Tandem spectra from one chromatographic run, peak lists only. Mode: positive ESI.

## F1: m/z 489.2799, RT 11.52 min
Peak m/z & norm. int. \\
283.012 & 0.09 \\
317.066 & 0.60 \\
335.104 & 0.11 \\
341.185 & 0.08 \\
359.288 & 0.08 \\
377.071 & 0.94 \\
401.216 & 0.13 \\
429.192 & 0.24 \\
431.329 & 0.10 \\
439.472 & 0.08 \\
443.358 & 0.08 \\
445.351 & 0.11 \\
453.459 & 0.15 \\
457.435 & 0.09 \\
470.506 & 0.21 \\
471.422 & 1.00 \\
472.317 & 0.39 \\
480.817 & 0.27 \\

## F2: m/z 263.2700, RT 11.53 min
Peak m/z & norm. int. \\
132.136 & 1.00 \\
245.165 & 0.23 \\

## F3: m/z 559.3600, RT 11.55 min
Peak m/z & norm. int. \\
255.229 & 0.08 \\
311.310 & 0.06 \\
343.245 & 0.06 \\
369.292 & 0.07 \\
371.255 & 0.06 \\
427.355 & 0.07 \\
429.318 & 0.19 \\
447.412 & 0.07 \\
471.327 & 0.06 \\
485.395 & 0.07 \\
499.307 & 0.18 \\
501.320 & 0.22 \\
503.270 & 0.21 \\
523.544 & 0.24 \\
524.339 & 0.09 \\
540.590 & 0.18 \\
541.507 & 1.00 \\
542.322 & 0.35 \\

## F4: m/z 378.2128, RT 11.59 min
Peak m/z & norm. int. \\
95.091 & 0.10 \\
97.071 & 0.31 \\
99.064 & 0.35 \\
101.103 & 0.20 \\
111.129 & 0.20 \\
113.095 & 0.25 \\
115.146 & 0.24 \\
141.152 & 0.22 \\
157.051 & 0.33 \\
195.198 & 0.10 \\
248.139 & 0.19 \\
290.230 & 0.10 \\
318.224 & 0.33 \\
319.168 & 0.12 \\
343.257 & 0.19 \\
359.438 & 0.22 \\
360.267 & 1.00 \\
361.164 & 0.74 \\

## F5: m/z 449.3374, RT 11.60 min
Peak m/z & norm. int. \\
319.217 & 0.04 \\
335.257 & 0.09 \\
349.274 & 0.04 \\
361.326 & 0.07 \\
389.294 & 0.13 \\
391.361 & 0.06 \\
403.367 & 0.14 \\
405.245 & 0.04 \\
413.417 & 0.07 \\
417.424 & 0.04 \\
431.345 & 0.83 \\
432.324 & 0.13 \\
449.333 & 1.00 \\

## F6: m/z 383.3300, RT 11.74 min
Peak m/z & norm. int. \\
123.143 & 0.12 \\
137.096 & 0.11 \\
163.195 & 0.09 \\
209.178 & 0.09 \\
239.170 & 0.10 \\
251.101 & 0.14 \\
253.139 & 0.30 \\
267.117 & 0.09 \\
269.180 & 0.10 \\
295.109 & 0.29 \\
309.233 & 0.14 \\
323.200 & 1.00 \\
324.277 & 0.20 \\
325.166 & 0.14 \\
337.327 & 0.11 \\
341.227 & 0.11 \\
347.216 & 0.12 \\
365.245 & 0.99 \\

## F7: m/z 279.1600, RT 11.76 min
Peak m/z & norm. int. \\
109.087 & 0.06 \\
123.161 & 0.11 \\
137.077 & 0.09 \\
149.065 & 0.24 \\
151.115 & 0.08 \\
165.216 & 0.07 \\
167.023 & 0.81 \\
191.212 & 0.10 \\
195.169 & 0.06 \\
205.048 & 0.08 \\
209.146 & 0.05 \\
219.212 & 0.13 \\
221.192 & 0.08 \\
223.285 & 0.06 \\
233.209 & 0.13 \\
237.140 & 0.09 \\
243.213 & 0.22 \\
261.173 & 1.00 \\

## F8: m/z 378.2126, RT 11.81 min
Peak m/z & norm. int. \\
97.057 & 0.34 \\
99.036 & 0.38 \\
109.136 & 0.10 \\
111.136 & 0.13 \\
113.047 & 0.26 \\
115.144 & 0.37 \\
123.142 & 0.15 \\
125.120 & 0.09 \\
130.959 & 0.09 \\
157.078 & 0.49 \\
248.104 & 0.26 \\
316.976 & 0.09 \\
318.173 & 0.33 \\
342.380 & 0.13 \\
343.226 & 0.21 \\
359.405 & 0.19 \\
360.303 & 1.00 \\
361.209 & 0.84 \\

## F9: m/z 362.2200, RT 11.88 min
Peak m/z & norm. int. \\
99.110 & 0.13 \\
101.067 & 0.11 \\
111.063 & 0.10 \\
113.110 & 0.17 \\
115.119 & 0.09 \\
123.146 & 0.08 \\
132.123 & 0.05 \\
137.141 & 0.05 \\
141.107 & 0.05 \\
157.034 & 0.13 \\
269.977 & 0.04 \\
285.114 & 0.06 \\
287.174 & 0.06 \\
302.230 & 0.07 \\
327.160 & 0.11 \\
343.333 & 0.08 \\
344.286 & 0.35 \\
345.166 & 1.00 \\

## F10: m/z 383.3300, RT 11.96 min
Peak m/z & norm. int. \\
123.069 & 0.12 \\
137.125 & 0.10 \\
163.180 & 0.07 \\
195.197 & 0.07 \\
211.225 & 0.06 \\
239.231 & 0.08 \\
247.267 & 0.10 \\
251.134 & 0.11 \\
253.185 & 0.18 \\
267.183 & 0.06 \\
281.237 & 0.06 \\
295.088 & 0.19 \\
309.164 & 0.11 \\
323.165 & 0.28 \\
325.177 & 0.10 \\
337.318 & 0.12 \\
347.358 & 0.12 \\
365.310 & 1.00 \\

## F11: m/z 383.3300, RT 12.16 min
Peak m/z & norm. int. \\
123.074 & 0.13 \\
137.029 & 0.11 \\
157.157 & 0.06 \\
195.112 & 0.08 \\
197.107 & 0.06 \\
225.161 & 0.07 \\
247.244 & 0.10 \\
251.087 & 0.08 \\
253.090 & 0.22 \\
267.217 & 0.08 \\
295.088 & 0.18 \\
309.183 & 0.07 \\
323.305 & 0.22 \\
325.138 & 0.07 \\
337.340 & 0.12 \\
347.216 & 0.13 \\
365.243 & 1.00 \\
366.241 & 0.06 \\

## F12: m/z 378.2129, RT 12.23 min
Peak m/z & norm. int. \\
97.081 & 0.24 \\
99.127 & 0.28 \\
111.138 & 0.18 \\
113.114 & 0.23 \\
123.105 & 0.16 \\
141.149 & 0.21 \\
157.106 & 0.31 \\
159.172 & 0.10 \\
195.157 & 0.08 \\
248.160 & 0.22 \\
311.273 & 0.06 \\
317.682 & 0.06 \\
318.287 & 0.16 \\
320.252 & 0.10 \\
336.391 & 0.06 \\
343.142 & 0.15 \\
360.208 & 1.00 \\
361.279 & 0.55 \\

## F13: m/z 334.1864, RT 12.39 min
Peak m/z & norm. int. \\
97.110 & 0.20 \\
99.104 & 0.19 \\
101.137 & 0.24 \\
109.131 & 0.10 \\
111.069 & 0.10 \\
113.062 & 0.15 \\
115.155 & 0.12 \\
139.088 & 0.09 \\
157.125 & 0.19 \\
169.154 & 0.18 \\
171.087 & 0.28 \\
215.231 & 0.18 \\
274.180 & 0.10 \\
298.086 & 0.09 \\
299.231 & 0.14 \\
306.312 & 0.09 \\
316.329 & 0.49 \\
317.200 & 1.00 \\

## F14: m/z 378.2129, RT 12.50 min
Peak m/z & norm. int. \\
97.073 & 0.25 \\
99.010 & 0.58 \\
115.100 & 0.34 \\
123.094 & 0.18 \\
141.072 & 0.20 \\
155.135 & 0.14 \\
157.177 & 0.58 \\
159.118 & 0.11 \\
171.172 & 0.10 \\
248.215 & 0.26 \\
318.287 & 0.16 \\
319.263 & 0.10 \\
332.326 & 0.10 \\
342.152 & 0.09 \\
343.205 & 0.19 \\
359.377 & 0.22 \\
360.335 & 0.96 \\
361.318 & 1.00 \\

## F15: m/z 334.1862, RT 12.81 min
Peak m/z & norm. int. \\
99.109 & 0.16 \\
101.028 & 0.23 \\
111.034 & 0.14 \\
113.030 & 0.18 \\
115.118 & 0.13 \\
123.016 & 0.09 \\
125.135 & 0.10 \\
131.153 & 0.07 \\
149.070 & 0.11 \\
156.996 & 0.11 \\
167.160 & 0.12 \\
169.108 & 0.27 \\
171.119 & 0.22 \\
215.184 & 0.25 \\
274.314 & 0.09 \\
299.207 & 0.12 \\
316.230 & 0.50 \\
317.138 & 1.00 \\

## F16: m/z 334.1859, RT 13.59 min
Peak m/z & norm. int. \\
97.070 & 0.24 \\
99.133 & 0.13 \\
101.109 & 0.26 \\
109.094 & 0.19 \\
113.080 & 0.19 \\
115.062 & 0.17 \\
123.159 & 0.11 \\
149.127 & 0.12 \\
157.067 & 0.13 \\
167.120 & 0.15 \\
169.160 & 0.25 \\
171.164 & 0.26 \\
215.120 & 0.37 \\
243.182 & 0.10 \\
274.218 & 0.11 \\
299.264 & 0.24 \\
316.278 & 0.58 \\
317.193 & 1.00 \\

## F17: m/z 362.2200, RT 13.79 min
Peak m/z & norm. int. \\
95.117 & 0.06 \\
101.104 & 0.10 \\
113.059 & 0.12 \\
123.159 & 0.07 \\
133.116 & 0.05 \\
139.156 & 0.04 \\
157.109 & 0.10 \\
215.161 & 0.05 \\
231.997 & 0.07 \\
243.208 & 0.05 \\
299.221 & 0.05 \\
302.292 & 0.06 \\
320.254 & 0.04 \\
326.225 & 0.05 \\
327.165 & 0.12 \\
334.357 & 0.04 \\
344.351 & 0.38 \\
345.193 & 1.00 \\

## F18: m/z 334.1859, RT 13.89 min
Peak m/z & norm. int. \\
99.063 & 0.24 \\
101.129 & 0.25 \\
111.120 & 0.24 \\
113.077 & 0.22 \\
115.103 & 0.17 \\
149.113 & 0.16 \\
157.038 & 0.19 \\
167.081 & 0.14 \\
169.173 & 0.28 \\
171.180 & 0.33 \\
204.107 & 0.12 \\
215.143 & 0.31 \\
257.018 & 0.18 \\
274.098 & 0.12 \\
288.163 & 0.14 \\
299.180 & 0.28 \\
316.259 & 0.82 \\
317.214 & 1.00 \\

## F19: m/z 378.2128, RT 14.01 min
Peak m/z & norm. int. \\
85.076 & 0.13 \\
99.059 & 0.46 \\
101.093 & 0.17 \\
111.104 & 0.25 \\
113.086 & 0.35 \\
123.122 & 0.20 \\
141.136 & 0.18 \\
142.107 & 0.09 \\
155.142 & 0.11 \\
157.004 & 0.36 \\
231.248 & 0.11 \\
248.172 & 0.14 \\
290.260 & 0.09 \\
318.012 & 0.27 \\
343.185 & 0.19 \\
359.436 & 0.20 \\
360.287 & 0.86 \\
361.254 & 1.00 \\

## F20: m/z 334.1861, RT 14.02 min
Peak m/z & norm. int. \\
109.144 & 0.20 \\
111.150 & 0.14 \\
113.045 & 0.22 \\
115.150 & 0.16 \\
131.166 & 0.10 \\
139.093 & 0.10 \\
141.128 & 0.15 \\
149.162 & 0.16 \\
157.053 & 0.19 \\
167.166 & 0.18 \\
169.055 & 0.29 \\
171.158 & 0.31 \\
204.101 & 0.09 \\
215.183 & 0.23 \\
298.136 & 0.11 \\
299.256 & 0.09 \\
316.203 & 0.73 \\
317.267 & 1.00 \\

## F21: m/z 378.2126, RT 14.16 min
Peak m/z & norm. int. \\
97.057 & 0.40 \\
99.051 & 0.56 \\
101.113 & 0.21 \\
111.143 & 0.23 \\
113.094 & 0.34 \\
115.156 & 0.27 \\
123.127 & 0.22 \\
141.084 & 0.26 \\
157.005 & 0.37 \\
171.085 & 0.11 \\
231.091 & 0.12 \\
248.173 & 0.24 \\
290.295 & 0.10 \\
318.213 & 0.20 \\
336.236 & 0.11 \\
343.204 & 0.19 \\
360.272 & 1.00 \\
361.206 & 0.94 \\

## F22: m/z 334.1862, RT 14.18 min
Peak m/z & norm. int. \\
97.089 & 0.27 \\
99.112 & 0.15 \\
101.074 & 0.24 \\
109.121 & 0.13 \\
111.102 & 0.12 \\
113.079 & 0.17 \\
115.141 & 0.13 \\
123.096 & 0.14 \\
149.082 & 0.15 \\
157.158 & 0.13 \\
167.108 & 0.13 \\
169.099 & 0.19 \\
171.146 & 0.17 \\
215.105 & 0.26 \\
292.201 & 0.07 \\
299.199 & 0.15 \\
316.243 & 0.61 \\
317.181 & 1.00 \\

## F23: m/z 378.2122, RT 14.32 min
Peak m/z & norm. int. \\
97.053 & 0.23 \\
99.007 & 0.40 \\
101.002 & 0.25 \\
109.067 & 0.11 \\
113.069 & 0.21 \\
115.009 & 0.34 \\
123.022 & 0.26 \\
141.098 & 0.11 \\
155.150 & 0.11 \\
157.009 & 0.42 \\
195.169 & 0.10 \\
248.192 & 0.29 \\
318.216 & 0.18 \\
319.671 & 0.13 \\
343.227 & 0.22 \\
359.358 & 0.15 \\
360.351 & 1.00 \\
361.199 & 0.92 \\

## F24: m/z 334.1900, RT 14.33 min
Peak m/z & norm. int. \\
99.049 & 0.23 \\
101.059 & 0.28 \\
111.120 & 0.15 \\
115.069 & 0.23 \\
131.099 & 0.09 \\
141.178 & 0.09 \\
149.099 & 0.18 \\
157.132 & 0.20 \\
167.093 & 0.16 \\
169.176 & 0.25 \\
171.130 & 0.18 \\
187.050 & 0.11 \\
215.241 & 0.18 \\
274.273 & 0.11 \\
276.244 & 0.08 \\
299.067 & 0.16 \\
316.263 & 0.50 \\
317.218 & 1.00 \\

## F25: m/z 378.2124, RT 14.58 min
Peak m/z & norm. int. \\
97.063 & 0.31 \\
101.070 & 0.25 \\
111.118 & 0.19 \\
113.064 & 0.23 \\
115.113 & 0.33 \\
123.089 & 0.17 \\
141.089 & 0.18 \\
155.176 & 0.11 \\
157.160 & 0.37 \\
195.240 & 0.12 \\
248.178 & 0.17 \\
318.195 & 0.14 \\
320.197 & 0.13 \\
327.209 & 0.09 \\
343.255 & 0.13 \\
359.431 & 0.22 \\
360.303 & 1.00 \\
361.191 & 0.86 \\

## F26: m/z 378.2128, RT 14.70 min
Peak m/z & norm. int. \\
95.014 & 0.14 \\
97.081 & 0.40 \\
113.084 & 0.27 \\
115.059 & 0.23 \\
123.146 & 0.30 \\
137.148 & 0.09 \\
141.114 & 0.27 \\
142.115 & 0.10 \\
157.110 & 0.48 \\
191.177 & 0.10 \\
248.143 & 0.23 \\
318.286 & 0.21 \\
320.253 & 0.12 \\
342.147 & 0.10 \\
343.195 & 0.26 \\
359.339 & 0.14 \\
360.246 & 1.00 \\
361.268 & 1.00 \\

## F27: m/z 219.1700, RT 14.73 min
Peak m/z & norm. int. \\
107.122 & 0.06 \\
121.109 & 0.12 \\
123.133 & 0.14 \\
135.092 & 0.11 \\
137.021 & 0.11 \\
149.110 & 0.12 \\
151.161 & 0.06 \\
159.047 & 0.83 \\
160.180 & 0.06 \\
161.150 & 0.29 \\
163.206 & 0.20 \\
173.158 & 0.18 \\
177.173 & 0.42 \\
178.062 & 0.07 \\
191.161 & 0.24 \\
201.170 & 1.00 \\
202.135 & 0.09 \\
203.194 & 0.09 \\

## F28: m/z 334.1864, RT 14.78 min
Peak m/z & norm. int. \\
97.069 & 0.25 \\
99.063 & 0.18 \\
101.050 & 0.20 \\
111.130 & 0.11 \\
113.123 & 0.15 \\
115.102 & 0.18 \\
122.999 & 0.11 \\
149.107 & 0.18 \\
157.094 & 0.20 \\
167.095 & 0.11 \\
169.149 & 0.12 \\
171.128 & 0.18 \\
215.188 & 0.24 \\
275.211 & 0.11 \\
298.283 & 0.08 \\
299.171 & 0.21 \\
316.225 & 0.63 \\
317.127 & 1.00 \\

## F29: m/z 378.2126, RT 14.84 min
Peak m/z & norm. int. \\
95.129 & 0.14 \\
97.043 & 0.34 \\
99.132 & 0.55 \\
101.044 & 0.23 \\
109.083 & 0.12 \\
113.112 & 0.37 \\
115.132 & 0.40 \\
137.102 & 0.11 \\
157.186 & 0.51 \\
195.084 & 0.21 \\
248.217 & 0.26 \\
318.256 & 0.33 \\
320.330 & 0.12 \\
342.338 & 0.12 \\
343.208 & 0.11 \\
359.353 & 0.14 \\
360.294 & 1.00 \\
361.193 & 1.00 \\

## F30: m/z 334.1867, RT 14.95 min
Peak m/z & norm. int. \\
101.107 & 0.26 \\
111.122 & 0.11 \\
113.099 & 0.10 \\
115.111 & 0.15 \\
123.115 & 0.10 \\
141.132 & 0.11 \\
149.073 & 0.13 \\
155.126 & 0.08 \\
157.057 & 0.22 \\
167.097 & 0.12 \\
169.201 & 0.29 \\
171.192 & 0.28 \\
215.169 & 0.26 \\
271.222 & 0.09 \\
274.261 & 0.12 \\
299.203 & 0.23 \\
316.200 & 0.62 \\
317.127 & 1.00 \\

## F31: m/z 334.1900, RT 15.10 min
Peak m/z & norm. int. \\
97.124 & 0.17 \\
99.078 & 0.14 \\
101.104 & 0.30 \\
111.150 & 0.12 \\
113.090 & 0.14 \\
115.142 & 0.16 \\
123.066 & 0.11 \\
149.173 & 0.13 \\
157.081 & 0.12 \\
167.096 & 0.18 \\
169.190 & 0.16 \\
171.132 & 0.23 \\
215.159 & 0.24 \\
243.208 & 0.09 \\
292.176 & 0.09 \\
299.183 & 0.21 \\
316.227 & 0.71 \\
317.112 & 1.00 \\

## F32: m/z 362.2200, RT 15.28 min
Peak m/z & norm. int. \\
95.075 & 0.06 \\
99.032 & 0.18 \\
101.055 & 0.10 \\
109.141 & 0.05 \\
113.153 & 0.12 \\
115.078 & 0.07 \\
123.134 & 0.08 \\
127.141 & 0.05 \\
139.133 & 0.06 \\
141.115 & 0.05 \\
157.092 & 0.13 \\
232.238 & 0.06 \\
243.156 & 0.05 \\
285.150 & 0.05 \\
302.236 & 0.07 \\
327.253 & 0.13 \\
344.380 & 0.41 \\
345.216 & 1.00 \\

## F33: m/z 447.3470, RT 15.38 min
Peak m/z & norm. int. \\
86.098 & 0.12 \\
99.072 & 0.31 \\
100.124 & 0.06 \\
141.115 & 1.00 \\
142.107 & 0.47 \\
149.042 & 0.06 \\
169.147 & 0.07 \\
289.077 & 0.57 \\
290.120 & 0.89 \\
307.186 & 0.23 \\
308.169 & 0.39 \\
318.264 & 0.08 \\
388.290 & 0.05 \\
413.255 & 0.08 \\
430.358 & 0.13 \\
431.217 & 0.30 \\

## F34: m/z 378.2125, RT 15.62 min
Peak m/z & norm. int. \\
95.010 & 0.08 \\
97.122 & 0.13 \\
99.069 & 0.25 \\
101.101 & 0.07 \\
111.041 & 0.07 \\
113.065 & 0.12 \\
115.067 & 0.14 \\
123.016 & 0.08 \\
141.018 & 0.08 \\
157.096 & 0.24 \\
195.132 & 0.05 \\
248.128 & 0.16 \\
318.203 & 0.11 \\
343.195 & 0.09 \\
359.323 & 0.09 \\
360.261 & 0.41 \\
361.152 & 0.41 \\
378.214 & 1.00 \\

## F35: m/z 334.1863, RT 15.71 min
Peak m/z & norm. int. \\
99.037 & 0.10 \\
101.104 & 0.20 \\
109.149 & 0.19 \\
111.043 & 0.12 \\
113.082 & 0.12 \\
115.014 & 0.16 \\
123.138 & 0.11 \\
141.118 & 0.10 \\
149.083 & 0.13 \\
157.161 & 0.15 \\
167.043 & 0.15 \\
169.107 & 0.24 \\
171.213 & 0.19 \\
215.137 & 0.26 \\
274.239 & 0.17 \\
299.290 & 0.21 \\
316.190 & 0.84 \\
317.190 & 1.00 \\

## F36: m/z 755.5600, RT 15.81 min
Peak m/z & norm. int. \\
184.074 & 0.93 \\
185.077 & 0.12 \\
272.297 & 0.05 \\
570.548 & 1.00 \\

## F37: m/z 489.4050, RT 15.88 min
Peak m/z & norm. int. \\
328.250 & 0.05 \\
359.127 & 0.04 \\
377.149 & 0.10 \\
401.243 & 0.05 \\
431.343 & 1.00 \\
445.338 & 0.06 \\
447.307 & 0.04 \\
454.247 & 0.05 \\
471.318 & 0.31 \\
472.290 & 0.14 \\
480.782 & 0.18 \\

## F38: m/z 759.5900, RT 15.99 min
Peak m/z & norm. int. \\
99.991 & 0.06 \\
123.042 & 0.08 \\
135.060 & 0.06 \\
149.045 & 0.09 \\
184.074 & 1.00 \\
199.841 & 0.07 \\
217.880 & 0.06 \\
253.139 & 0.06 \\
281.051 & 0.12 \\
299.064 & 0.08 \\
342.017 & 0.07 \\
410.695 & 0.06 \\
415.036 & 0.07 \\
416.039 & 0.12 \\
589.640 & 0.06 \\
639.430 & 0.07 \\
699.465 & 0.08 \\
700.468 & 0.13 \\

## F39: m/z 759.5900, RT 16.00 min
Peak m/z & norm. int. \\
184.099 & 0.30 \\
280.973 & 0.35 \\
425.253 & 0.20 \\
429.166 & 0.22 \\
430.176 & 0.28 \\
503.154 & 0.32 \\
504.202 & 0.49 \\
571.633 & 0.18 \\
629.507 & 0.46 \\
671.504 & 0.22 \\
699.589 & 1.00 \\
700.556 & 0.60 \\
701.540 & 0.38 \\
729.313 & 0.18 \\
730.105 & 0.20 \\
740.972 & 0.24 \\
741.649 & 0.68 \\
742.618 & 0.28 \\

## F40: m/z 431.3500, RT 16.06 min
Peak m/z & norm. int. \\
163.124 & 0.07 \\
165.081 & 0.59 \\
166.094 & 0.29 \\
167.080 & 1.00 \\
181.195 & 0.07 \\
191.200 & 0.07 \\
193.166 & 0.08 \\
203.133 & 0.06 \\
205.132 & 0.12 \\
207.123 & 0.28 \\
221.122 & 0.16 \\
235.207 & 0.08 \\
311.312 & 0.17 \\
312.299 & 0.09 \\
402.361 & 0.12 \\
403.358 & 0.30 \\
412.421 & 0.13 \\
413.353 & 0.74 \\

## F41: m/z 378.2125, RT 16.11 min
Peak m/z & norm. int. \\
95.126 & 0.15 \\
99.084 & 0.52 \\
101.110 & 0.19 \\
109.106 & 0.12 \\
111.032 & 0.21 \\
127.104 & 0.09 \\
137.174 & 0.13 \\
141.125 & 0.26 \\
157.094 & 0.40 \\
248.224 & 0.17 \\
278.196 & 0.10 \\
316.358 & 0.09 \\
318.345 & 0.23 \\
343.279 & 0.38 \\
359.428 & 0.15 \\
360.307 & 1.00 \\
361.192 & 0.88 \\
369.744 & 0.12 \\

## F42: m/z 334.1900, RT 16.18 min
Peak m/z & norm. int. \\
97.062 & 0.25 \\
99.116 & 0.17 \\
101.064 & 0.20 \\
109.128 & 0.08 \\
123.158 & 0.15 \\
141.099 & 0.08 \\
153.158 & 0.07 \\
157.158 & 0.13 \\
167.131 & 0.07 \\
169.094 & 0.26 \\
171.173 & 0.18 \\
204.164 & 0.07 \\
215.082 & 0.24 \\
274.151 & 0.09 \\
299.212 & 0.17 \\
306.162 & 0.09 \\
316.189 & 0.80 \\
317.252 & 1.00 \\

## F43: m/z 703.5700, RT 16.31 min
Peak m/z & norm. int. \\
184.055 & 1.00 \\
185.042 & 0.21 \\
186.058 & 0.05 \\
684.614 & 0.11 \\
685.605 & 0.06 \\

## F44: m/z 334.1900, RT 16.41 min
Peak m/z & norm. int. \\
97.082 & 0.22 \\
99.128 & 0.11 \\
101.084 & 0.20 \\
109.144 & 0.10 \\
113.150 & 0.16 \\
115.119 & 0.19 \\
149.123 & 0.15 \\
155.188 & 0.08 \\
157.132 & 0.26 \\
169.054 & 0.14 \\
171.098 & 0.24 \\
215.143 & 0.45 \\
274.270 & 0.09 \\
290.226 & 0.07 \\
298.267 & 0.08 \\
299.221 & 0.09 \\
316.259 & 0.52 \\
317.260 & 1.00 \\

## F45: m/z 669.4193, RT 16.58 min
Peak m/z & norm. int. \\
279.231 & 0.19 \\
283.216 & 0.65 \\
311.283 & 0.79 \\
312.369 & 0.26 \\
337.302 & 0.20 \\
367.252 & 0.19 \\
381.233 & 0.21 \\
423.129 & 0.21 \\
531.427 & 0.23 \\
539.363 & 0.64 \\
555.387 & 0.20 \\
581.480 & 0.24 \\
595.461 & 0.20 \\
608.962 & 0.19 \\
609.601 & 0.27 \\
611.312 & 1.00 \\
651.612 & 0.67 \\
652.697 & 0.21 \\

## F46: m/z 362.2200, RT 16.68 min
Peak m/z & norm. int. \\
97.035 & 0.13 \\
99.087 & 0.16 \\
101.047 & 0.10 \\
113.141 & 0.14 \\
123.128 & 0.07 \\
141.116 & 0.05 \\
157.126 & 0.15 \\
215.180 & 0.05 \\
231.279 & 0.08 \\
232.265 & 0.06 \\
243.267 & 0.09 \\
274.267 & 0.05 \\
302.229 & 0.06 \\
303.162 & 0.09 \\
326.229 & 0.08 \\
327.211 & 0.12 \\
344.363 & 0.48 \\
345.259 & 1.00 \\

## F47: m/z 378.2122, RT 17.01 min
Peak m/z & norm. int. \\
97.113 & 0.46 \\
99.051 & 0.46 \\
101.132 & 0.17 \\
113.073 & 0.19 \\
115.058 & 0.35 \\
123.151 & 0.33 \\
141.183 & 0.28 \\
157.155 & 0.45 \\
195.249 & 0.12 \\
231.087 & 0.12 \\
248.207 & 0.20 \\
318.230 & 0.32 \\
320.258 & 0.11 \\
342.319 & 0.11 \\
343.229 & 0.28 \\
359.395 & 0.19 \\
360.282 & 1.00 \\
361.262 & 0.70 \\

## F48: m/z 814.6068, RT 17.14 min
Peak m/z & norm. int. \\
146.982 & 0.33 \\
184.074 & 0.24 \\
609.487 & 0.21 \\
631.471 & 1.00 \\
755.463 & 0.16 \\

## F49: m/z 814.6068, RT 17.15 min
Peak m/z & norm. int. \\
629.737 & 0.17 \\
631.581 & 0.10 \\
755.586 & 1.00 \\
756.680 & 0.79 \\

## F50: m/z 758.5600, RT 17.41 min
Peak m/z & norm. int. \\
184.088 & 1.00 \\
185.053 & 0.22 \\
186.058 & 0.06 \\

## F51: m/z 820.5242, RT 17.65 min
Peak m/z & norm. int. \\
162.956 & 1.00 \\
319.195 & 0.06 \\
599.505 & 0.18 \\
761.452 & 0.48 \\
820.521 & 0.18 \\

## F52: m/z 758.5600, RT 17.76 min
Peak m/z & norm. int. \\
184.063 & 1.00 \\
185.031 & 0.23 \\
186.057 & 0.05 \\

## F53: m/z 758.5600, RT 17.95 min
Peak m/z & norm. int. \\
184.081 & 1.00 \\
185.047 & 0.22 \\
186.118 & 0.06 \\

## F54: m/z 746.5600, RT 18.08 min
Peak m/z & norm. int. \\
184.048 & 1.00 \\
185.051 & 0.26 \\
186.059 & 0.10 \\
362.275 & 0.05 \\
622.580 & 0.30 \\
728.709 & 0.09 \\
729.642 & 0.16 \\

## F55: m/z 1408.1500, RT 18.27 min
Peak m/z & norm. int. \\
703.748 & 0.89 \\
704.653 & 1.00 \\
705.603 & 0.20 \\
718.690 & 0.05 \\
886.253 & 0.06 \\
886.979 & 0.63 \\
887.786 & 0.71 \\
888.688 & 0.20 \\

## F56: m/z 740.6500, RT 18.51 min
Peak m/z & norm. int. \\
184.120 & 1.00 \\
185.062 & 0.21 \\
186.081 & 0.06 \\
599.619 & 0.08 \\
710.952 & 0.09 \\
721.825 & 0.07 \\
722.789 & 0.11 \\

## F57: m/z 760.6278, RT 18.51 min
Peak m/z & norm. int. \\
146.982 & 0.11 \\
184.074 & 0.08 \\
577.564 & 1.00 \\
578.568 & 0.07 \\
701.557 & 0.49 \\
760.631 & 0.04 \\

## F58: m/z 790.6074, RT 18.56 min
Peak m/z & norm. int. \\
184.052 & 0.25 \\
610.665 & 0.04 \\
649.586 & 0.16 \\
731.724 & 0.06 \\
732.689 & 1.00 \\
773.684 & 0.09 \\

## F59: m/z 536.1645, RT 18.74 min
Peak m/z & norm. int. \\
147.066 & 0.12 \\
149.045 & 0.55 \\
167.056 & 0.09 \\
221.085 & 0.14 \\
223.064 & 0.12 \\
239.095 & 0.05 \\
281.051 & 1.00 \\
299.062 & 0.85 \\
326.966 & 0.10 \\
341.018 & 0.15 \\
344.977 & 0.20 \\
359.029 & 0.13 \\
415.037 & 0.54 \\

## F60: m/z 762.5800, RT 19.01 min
Peak m/z & norm. int. \\
184.037 & 1.00 \\
185.073 & 0.51 \\
186.104 & 0.55 \\
187.076 & 0.14 \\

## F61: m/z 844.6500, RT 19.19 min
Peak m/z & norm. int. \\
184.075 & 0.09 \\
784.679 & 0.06 \\
785.596 & 0.26 \\
786.652 & 0.53 \\
806.616 & 1.00 \\
807.635 & 0.26 \\

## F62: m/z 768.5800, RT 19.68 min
Peak m/z & norm. int. \\
184.074 & 1.00 \\
185.013 & 0.19 \\
527.352 & 0.08 \\

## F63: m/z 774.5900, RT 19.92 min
Peak m/z & norm. int. \\
184.076 & 1.00 \\
185.058 & 0.20 \\
186.028 & 0.05 \\
385.296 & 0.09 \\
390.263 & 0.30 \\
650.545 & 0.04 \\
756.577 & 0.06 \\

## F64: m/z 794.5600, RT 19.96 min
Peak m/z & norm. int. \\
184.084 & 0.14 \\
611.524 & 0.15 \\
734.921 & 0.07 \\
735.535 & 1.00 \\

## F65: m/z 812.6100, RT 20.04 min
Peak m/z & norm. int. \\
184.050 & 1.00 \\
185.039 & 0.18 \\
752.596 & 0.13 \\
753.564 & 0.06 \\

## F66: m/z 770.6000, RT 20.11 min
Peak m/z & norm. int. \\
184.064 & 1.00 \\
185.060 & 0.22 \\
186.046 & 0.05 \\

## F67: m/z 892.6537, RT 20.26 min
Peak m/z & norm. int. \\
760.788 & 0.23 \\
761.728 & 1.00 \\
832.705 & 0.06 \\
833.676 & 0.08 \\
834.742 & 0.94 \\

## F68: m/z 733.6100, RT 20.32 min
Peak m/z & norm. int. \\
184.073 & 1.00 \\
185.077 & 0.27 \\
186.078 & 0.10 \\

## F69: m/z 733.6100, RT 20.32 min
Peak m/z & norm. int. \\
184.052 & 1.00 \\
185.035 & 0.29 \\
186.042 & 0.13 \\
715.632 & 0.16 \\

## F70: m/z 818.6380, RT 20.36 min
Peak m/z & norm. int. \\
184.064 & 0.11 \\
675.905 & 0.05 \\
690.276 & 0.08 \\
759.637 & 0.24 \\
760.698 & 1.00 \\

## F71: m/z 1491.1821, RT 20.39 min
Peak m/z & norm. int. \\
731.663 & 0.53 \\
732.672 & 0.37 \\
760.647 & 0.73 \\
761.643 & 0.49 \\
774.709 & 0.09 \\
775.661 & 0.06 \\
943.693 & 1.00 \\
944.702 & 0.83 \\

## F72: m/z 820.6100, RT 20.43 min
Peak m/z & norm. int. \\
184.069 & 1.00 \\
761.603 & 0.23 \\
782.661 & 0.19 \\

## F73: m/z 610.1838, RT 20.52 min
Peak m/z & norm. int. \\
147.066 & 0.05 \\
149.045 & 0.24 \\
221.085 & 0.40 \\
239.095 & 0.14 \\
266.999 & 0.15 \\
281.051 & 0.27 \\
285.010 & 0.41 \\
299.062 & 0.22 \\
344.977 & 0.07 \\
355.070 & 1.00 \\
400.985 & 0.21 \\
415.037 & 0.10 \\
418.996 & 0.07 \\

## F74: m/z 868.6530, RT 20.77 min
Peak m/z & norm. int. \\
808.901 & 0.05 \\
809.666 & 0.18 \\
810.701 & 1.00 \\
868.654 & 0.11 \\

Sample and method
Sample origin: Homo sapiens
Mass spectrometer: LTQ Velos ETD
Study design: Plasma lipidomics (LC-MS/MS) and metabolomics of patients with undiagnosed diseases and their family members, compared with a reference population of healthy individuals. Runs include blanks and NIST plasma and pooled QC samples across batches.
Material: blood plasma
Method: LC-MS/MS lipidomics, positive mode
Title: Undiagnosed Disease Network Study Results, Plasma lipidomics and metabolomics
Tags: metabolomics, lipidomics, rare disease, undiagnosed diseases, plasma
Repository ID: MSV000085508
